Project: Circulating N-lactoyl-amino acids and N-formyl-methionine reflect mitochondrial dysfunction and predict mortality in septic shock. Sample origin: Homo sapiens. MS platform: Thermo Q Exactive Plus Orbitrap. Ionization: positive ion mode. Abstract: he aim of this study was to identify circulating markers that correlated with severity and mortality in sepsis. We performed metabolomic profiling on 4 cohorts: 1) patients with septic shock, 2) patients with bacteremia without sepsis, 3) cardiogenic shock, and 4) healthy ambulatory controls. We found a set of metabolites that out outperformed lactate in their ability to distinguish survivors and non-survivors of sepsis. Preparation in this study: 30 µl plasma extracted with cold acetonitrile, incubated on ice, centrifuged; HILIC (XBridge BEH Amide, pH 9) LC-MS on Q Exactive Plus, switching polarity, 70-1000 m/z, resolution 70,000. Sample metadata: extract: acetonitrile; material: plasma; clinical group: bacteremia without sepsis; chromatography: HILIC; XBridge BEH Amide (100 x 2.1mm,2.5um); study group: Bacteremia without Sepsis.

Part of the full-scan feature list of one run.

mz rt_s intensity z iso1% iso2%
502.430 126 5.6e4 - - -
280.264 126 4.9e4 - - -
100.076 127 6.7e5 - - -
377.233 127 1.2e5 - - -
335.222 127 8.9e4 - - -
228.232 127 6.9e4 - - -
466.329 127 6.8e4 - - -
494.361 127 6.2e4 - - -
507.365 127 6.2e4 - - -
626.392 127 4.9e4 - - -
212.118 128 6.9e4 - - -
392.288 128 6.6e4 - - -
520.287 128 6.4e4 - - -
428.069 129 1.1e6 - - -
244.191 129 3.8e5 - - -
86.096 129 3.2e5 - - -
520.372 129 2.2e5 - - -
692.406 129 1.1e5 - - -
193.106 129 9.7e4 - - -
156.077 129 9.0e4 - - -
82.053 129 5.1e4 - - -
200.128 129 5.0e4 - - -
570.356 131 8.0e5 1 38 -
342.264 131 6.0e5 1 21 -
104.071 131 3.1e5 - - -
497.373 131 1.4e5 - - -
153.058 131 1.3e5 - - -
502.329 131 1.2e5 - - -
159.076 131 1.1e5 - - -
401.262 131 1.1e5 2 47 -
538.386 131 8.1e4 - - -
234.124 131 6.2e4 - - -
71.072 131 5.9e4 - - -
278.154 131 5.9e4 - - -
250.094 131 5.8e4 - - -
104.107 132 4.4e5 - - -
116.071 132 3.4e5 - - -
550.387 132 2.5e5 - - -
572.371 132 2.4e5 - - -
496.399 132 1.5e5 - - -
357.737 132 1.1e5 - - -
496.410 132 1.0e5 - - -
194.094 132 9.8e4 - - -
423.275 132 9.1e4 - - -
430.065 132 8.6e4 - - -
123.047 132 7.9e4 - - -
696.437 132 7.9e4 - - -
582.295 132 7.7e4 - - -
172.097 132 7.5e4 - - -
521.384 132 7.4e4 - - -
250.180 132 6.9e4 - - -
443.775 132 6.2e4 - - -
341.252 132 6.0e4 - - -
605.115 132 6.0e4 - - -
345.283 132 4.4e4 - - -
130.159 133 7.8e5 1 7 -
169.097 133 3.9e5 - - -
329.252 133 2.9e5 - - -
171.063 133 2.0e5 - - -
195.113 133 1.7e5 - - -
379.249 133 1.1e5 2 56 -
209.092 133 1.1e5 - - -
399.246 133 1.1e5 - - -
603.396 133 6.8e4 - - -
73.076 133 6.5e4 - - -
167.074 133 6.4e4 - - -
164.074 133 6.2e4 - - -
131.091 133 5.8e4 - - -
526.325 133 5.4e4 - - -
298.133 133 5.0e4 - - -
836.614 133 4.6e4 - - -
412.306 134 6.3e4 - - -
139.123 134 6.1e4 - - -
243.134 134 6.1e4 - - -
736.432 134 5.9e4 - - -
116.107 134 5.8e4 - - -
399.347 134 5.0e4 - - -
99.044 134 4.6e4 - - -
421.259 135 1.0e5 2 58 -
464.313 135 6.2e4 - - -
122.096 135 5.9e4 - - -
602.392 136 2.0e5 - - -
583.427 136 1.6e5 - - -
438.297 136 1.3e5 - - -
495.976 136 1.0e5 2 53 -
504.343 136 1.0e5 - - -
330.264 136 7.6e4 - - -
178.069 136 7.4e4 - - -
130.587 136 5.5e4 - - -
140.011 136 5.2e4 - - -
330.254 136 4.4e4 - - -
496.310 138 6.7e5 1 17 -
478.329 138 2.3e5 1 31 -
130.086 138 2.1e5 - - -
154.063 138 2.0e5 - - -
495.963 138 8.0e4 - - -
563.330 138 6.2e4 - - -
71.073 138 5.2e4 - - -
462.267 138 5.1e4 - - -
508.340 139 4.2e5 - - -
580.409 139 3.9e5 1 33 -
159.113 139 3.4e5 - - -
597.287 139 1.4e5 - - -
470.315 139 8.7e4 - - -
532.338 139 7.9e4 - - -
123.092 139 7.4e4 - - -
512.268 139 7.4e4 - - -
963.638 139 6.7e4 - - -
561.315 139 6.5e4 - - -
990.659 139 6.4e4 - - -
213.098 139 5.5e4 - - -
267.145 139 4.8e4 - - -
777.693 139 4.6e4 - - -
487.299 139 4.5e4 - - -
89.071 139 4.4e4 - - -
991.672 140 1.3e6 1 49 14
508.376 140 7.7e5 1 29 -
74.096 140 7.7e5 - - -
578.392 140 7.4e5 1 32 -
177.066 140 5.5e5 - - -
528.310 140 4.2e5 1 28 -
481.313 140 3.4e5 - - -
124.083 140 1.7e5 - - -
124.076 140 1.5e5 - - -
530.323 140 1.4e5 1 44 -
163.042 140 1.2e5 - - -
496.711 140 1.1e5 - - -
416.316 140 8.2e4 - - -
130.083 140 7.7e4 - - -
108.044 140 7.6e4 - - -
230.175 140 7.6e4 - - -
217.166 140 5.7e4 - - -
176.139 140 4.8e4 - - -
787.663 140 4.8e4 - - -
807.573 140 4.5e4 - - -
179.064 140 4.3e4 - - -
558.295 141 3.6e5 1 27 -
259.176 141 2.8e5 1 14 -
973.625 141 1.5e5 1 59 -
162.055 141 1.3e5 - - -
477.281 141 1.1e5 - - -
538.350 141 8.9e4 - - -
443.272 141 8.0e4 - - -
299.081 141 7.5e4 - - -
999.636 141 6.4e4 - - -
199.181 141 6.0e4 - - -
466.292 141 6.0e4 - - -
249.160 141 5.2e4 - - -
124.334 141 5.0e4 - - -
85.028 141 4.5e4 - - -
322.100 141 4.5e4 - - -
482.360 142 1.0e6 1 27 5
154.050 142 7.3e5 1 7 -
72.081 142 2.4e5 - - -
241.093 142 1.7e5 - - -
160.097 142 1.6e5 - - -
238.107 142 1.3e5 - - -
119.086 142 9.5e4 - - -
548.275 142 7.6e4 - - -
191.022 142 6.4e4 - - -
166.107 142 5.6e4 - - -
465.286 142 5.6e4 - - -
141.102 142 4.7e4 - - -
385.278 142 4.3e4 - - -
534.295 144 1.1e6 1 29 8
175.048 144 8.1e5 1 8 -
504.309 144 6.7e5 1 25 -
338.232 144 2.8e5 1 21 -
302.233 144 1.4e5 - - -
492.308 144 1.4e5 - - -
540.305 144 1.3e5 - - -
989.655 144 1.2e5 - - -
151.061 144 1.2e5 - - -
997.624 144 9.6e4 1 51 -
134.081 144 7.4e4 - - -
977.654 144 6.2e4 - - -
605.115 144 6.0e4 - - -
179.118 144 5.5e4 - - -
212.164 144 5.4e4 - - -
179.081 144 4.2e4 - - -
516.307 145 3.9e5 1 22 -
540.365 145 2.5e5 1 29 -
386.290 145 2.3e5 1 26 -
452.277 145 1.7e5 - - -
84.044 145 1.3e5 - - -
170.081 145 1.3e5 - - -
552.378 145 1.0e5 - - -
251.077 145 9.7e4 - - -
574.317 145 9.0e4 - - -
544.119 145 6.9e4 - - -
388.306 145 6.9e4 - - -
383.178 145 5.9e4 - - -
206.067 145 4.4e4 - - -
915.811 145 4.3e4 - - -
536.336 145 4.3e4 - - -
500.276 146 4.9e5 1 28 -
272.092 146 3.5e5 1 17 -
129.066 146 2.5e5 - - -
524.275 146 2.4e5 1 15 -
104.992 146 1.4e5 - - -
145.061 146 1.1e5 - - -
128.071 146 1.1e5 - - -
532.280 146 8.6e4 - - -
130.065 146 8.0e4 - - -
137.046 146 7.3e4 - - -
995.607 146 7.0e4 1 72 -
112.051 146 6.7e4 - - -
95.024 146 5.5e4 - - -
309.123 146 4.7e4 - - -
269.059 146 4.5e4 - - -
329.005 146 4.4e4 - - -
168.066 146 4.2e4 - - -
86.060 147 6.9e5 1 5 -
145.097 147 4.7e5 1 6 -
80.050 147 3.9e5 - - -
109.032 147 2.3e5 - - -
384.274 147 1.2e5 - - -
132.081 147 6.5e4 - - -
120.081 147 4.7e4 - - -
181.058 147 4.5e4 - - -
202.107 147 4.2e4 - - -
164.126 149 3.3e5 - - -
223.105 149 1.0e5 - - -
167.079 150 6.8e5 1 12 -
476.276 150 3.6e5 - - -
490.291 150 1.6e5 - - -
322.180 150 6.6e4 - - -
506.264 150 5.5e4 - - -
516.249 151 9.3e4 1 26 -
522.257 151 7.5e4 - - -
183.053 151 7.2e4 - - -
314.225 151 6.7e4 - - -
203.150 151 4.5e4 - - -
227.150 151 4.3e4 - - -
167.079 152 1.1e6 1 7 -
96.044 152 7.7e5 1 5 -
172.040 152 3.0e5 - - -
184.108 152 1.5e5 - - -
336.217 152 1.4e5 - - -
498.258 152 5.3e4 - - -
895.715 152 4.3e4 1 57 -
158.093 155 2.1e5 1 8 -
312.217 156 5.8e5 1 19 -
102.066 156 4.2e5 1 4 -
358.259 156 2.7e5 1 20 -
534.316 156 2.2e5 1 29 -
450.321 156 8.9e4 - - -
140.068 156 6.8e4 - - -
550.291 156 6.4e4 - - -
265.116 156 6.0e4 - - -
879.741 156 4.9e4 1 55 -
172.040 157 1.1e6 1 5 4
167.093 157 5.2e5 - - -
127.087 157 1.1e5 - - -
140.082 157 8.4e4 - - -
188.014 157 7.2e4 - - -
533.325 157 6.0e4 - - -
208.118 157 5.6e4 - - -
150.058 159 3.0e5 - - -
414.300 159 6.3e4 - - -
111.020 159 5.0e4 - - -
179.082 159 4.5e4 - - -
211.119 160 6.8e4 - - -
113.071 160 5.3e4 - - -
167.093 161 6.1e5 1 9 -
116.071 162 3.5e5 1 5 -
267.078 162 8.9e4 - - -
186.113 164 8.1e4 - - -
344.222 164 7.8e4 1 24 -
275.075 164 6.8e4 - - -
245.095 165 6.1e4 - - -
142.061 166 1.8e5 - - -
144.928 166 9.2e4 - - -
257.101 166 5.0e4 - - -
512.335 168 1.1e6 1 25 5
74.097 168 1.1e6 - - -
128.082 168 5.7e5 1 5 -
432.129 168 1.7e5 1 24 -
356.243 168 1.1e5 - - -
123.941 168 4.7e4 - - -
235.119 169 2.1e5 1 14 -
560.114 169 1.3e5 1 26 -
199.108 169 9.8e4 - - -
146.081 169 9.3e4 - - -
196.069 169 9.1e4 - - -
432.311 169 9.1e4 1 35 -
112.039 169 8.6e4 - - -
154.098 169 8.1e4 - - -
183.074 170 1.9e5 - - -
107.967 170 1.7e5 - - -
300.217 170 1.6e5 1 17 -
137.046 170 1.5e5 - - -
174.087 170 1.1e5 1 19 -
198.062 170 8.7e4 - - -
290.230 170 5.4e4 - - -
498.319 170 4.8e4 - - -
137.032 170 4.3e4 - - -
132.987 171 2.8e5 - - -
135.997 171 1.7e5 - - -
115.050 171 1.1e5 - - -
85.028 171 8.2e4 - - -
158.025 174 2.0e5 - - -
366.101 175 4.6e5 1 19 4
137.071 175 3.8e5 - - -
208.118 175 1.9e5 - - -
388.082 175 1.3e5 1 21 -
304.056 175 1.2e5 - - -
496.304 175 8.3e4 - - -
410.064 175 7.9e4 1 19 -
72.045 175 7.4e4 - - -
136.043 175 7.1e4 - - -
170.093 175 6.7e4 - - -
245.186 175 6.6e4 - - -
317.056 175 6.0e4 - - -
472.304 175 5.8e4 - - -
474.291 175 5.6e4 - - -
184.061 175 5.5e4 - - -
174.055 175 4.3e4 - - -
166.072 176 2.3e5 - - -
293.147 176 9.5e4 - - -
230.096 176 9.4e4 - - -
161.107 176 7.1e4 - - -
188.054 176 4.5e4 - - -
86.060 178 2.7e5 - - -
470.288 178 5.6e4 - - -
308.085 180 9.4e5 1 12 -
154.061 180 7.0e5 1 6 -
308.126 180 6.2e5 1 18 4
324.059 180 4.5e5 1 11 6
324.100 180 3.3e5 1 19 6
185.092 180 1.1e5 - - -
268.145 180 7.7e4 1 19 -
305.086 181 1.3e6 1 10 -
283.104 181 6.4e5 1 11 -
341.157 181 4.6e5 1 14 -
321.060 181 4.3e5 1 10 7
186.051 181 4.2e5 - - -
456.201 181 3.8e5 1 29 -
303.170 181 2.9e5 1 21 -
136.062 181 2.1e5 - - -
246.109 181 1.5e5 - - -
240.030 181 1.4e5 - - -
359.124 181 1.1e5 - - -
344.197 181 1.1e5 1 18 -
277.986 181 1.0e5 - - -
200.997 181 7.4e4 - - -
386.124 181 5.5e4 - - -
288.088 181 5.1e4 - - -
259.075 181 4.6e4 - - -
344.156 181 4.3e4 - - -
262.012 183 4.5e5 1 9 5
143.082 183 2.6e5 - - -
201.022 183 1.4e5 - - -
145.076 183 8.3e4 - - -
518.819 183 5.4e4 - - -
312.196 183 4.8e4 - - -
128.954 184 2.3e5 - - -
121.065 185 1.8e5 - - -
351.118 185 6.7e4 - - -
441.124 185 6.1e4 - - -
175.002 187 1.2e6 1 6 7
295.066 187 6.0e5 - - -
174.103 187 2.9e5 1 12 -
422.182 187 2.5e5 1 23 -
104.992 187 2.2e5 - - -
181.010 187 2.2e5 - - -
199.001 187 2.0e5 - - -
540.330 187 1.6e5 2 62 -
200.054 187 1.3e5 - - -
160.025 187 8.2e4 - - -
235.108 187 7.5e4 - - -
308.184 187 5.7e4 - - -
110.071 187 4.2e4 - - -
182.104 188 4.0e5 - - -
80.948 188 3.6e5 - - -
562.343 188 2.5e5 2 58 -
325.017 188 2.2e5 - - -
226.069 188 2.2e5 - - -
125.071 188 2.0e5 - - -
267.009 188 6.8e4 - - -
126.066 188 6.0e4 - - -
105.034 188 5.4e4 - - -
289.041 188 5.4e4 - - -
265.159 189 1.0e6 1 18 -
138.043 189 4.7e5 - - -
247.144 189 4.6e5 1 16 -
190.050 189 2.4e5 - - -
273.084 189 2.3e5 - - -
271.165 189 1.7e5 1 13 -
195.099 189 1.5e5 - - -
583.255 189 1.3e5 1 30 -
186.112 189 1.1e5 - - -
110.035 189 5.2e4 - - -
119.035 189 5.0e4 - - -
80.948 190 5.9e5 - - -
257.113 190 5.6e5 1 17 -
138.055 190 4.6e5 - - -
606.369 190 4.5e5 2 56 -
584.356 190 3.3e5 2 56 -
186.076 190 3.2e5 - - -
